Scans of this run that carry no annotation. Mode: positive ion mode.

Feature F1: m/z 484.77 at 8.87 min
- above 25% of base peak: 70.73	214.91
- below 25%: 86.62	183.02	74.69	210.93	98.48	215.91	84.58	101.46

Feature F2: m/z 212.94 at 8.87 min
- above 25% of base peak: 72.73	86.62	140.24	114.38	69.74	170.01	212.88	197.90
- below 25%: 169.01	141.24

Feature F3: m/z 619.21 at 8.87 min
- above 25% of base peak: 70.73	155.09	485.76	136.20
- below 25%: 229.87	216.90	486.27	234.89	244.87	183.02

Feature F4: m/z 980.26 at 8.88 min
- above 25% of base peak: 70.73	980.26	86.62
- below 25%: 183.02	98.48	758.78	210.93	71.72	214.91	126.25

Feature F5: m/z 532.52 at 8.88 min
- above 25% of base peak: 70.73
- below 25%: 120.32	228.91	127.28	532.52	86.62	383.56	155.09	244.87	72.73

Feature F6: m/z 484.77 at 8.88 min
- above 25% of base peak: 70.73	214.91
- below 25%: 86.62	74.69	183.02	210.93	215.91	98.48	84.58	116.34

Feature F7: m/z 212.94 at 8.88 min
- above 25% of base peak: 72.73	140.24	86.62	212.88	170.01	169.01
- below 25%: 100.48	144.15	197.89	212.94

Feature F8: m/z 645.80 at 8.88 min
- above 25% of base peak: 70.73	243.87	86.62	185.98
- below 25%: 155.09	213.90	147.13	283.91	214.91	72.73

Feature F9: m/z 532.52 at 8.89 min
- above 25% of base peak: 70.73	228.91	120.32
- below 25%: 155.09	86.62	383.56	532.52	285.97	127.28	116.34

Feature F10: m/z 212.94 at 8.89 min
- above 25% of base peak: 140.24	86.62	212.88	72.73	114.38	212.94	168.08	185.03
- below 25%: 100.48	169.01

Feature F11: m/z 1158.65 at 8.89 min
- above 25% of base peak: 155.09	70.73	283.91	1158.66	936.48	127.28
- below 25%: 102.44	72.73	185.98	255.87

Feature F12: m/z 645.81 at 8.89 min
- above 25% of base peak: 70.73	243.87	86.62	185.98	155.09
- below 25%: 147.13	127.28	72.73	213.90	645.71

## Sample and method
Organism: Pseudomonas aeruginosa
Instrument: timsTOF Pro
Preparation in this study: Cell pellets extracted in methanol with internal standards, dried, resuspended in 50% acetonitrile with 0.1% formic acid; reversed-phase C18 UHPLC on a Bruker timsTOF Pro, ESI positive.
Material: bacterial cell pellet
Time: grown to OD600 about 2
Medium: LB medium
Method: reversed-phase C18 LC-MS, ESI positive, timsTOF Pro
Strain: isolate MHH16050
Extract: methanol
Title: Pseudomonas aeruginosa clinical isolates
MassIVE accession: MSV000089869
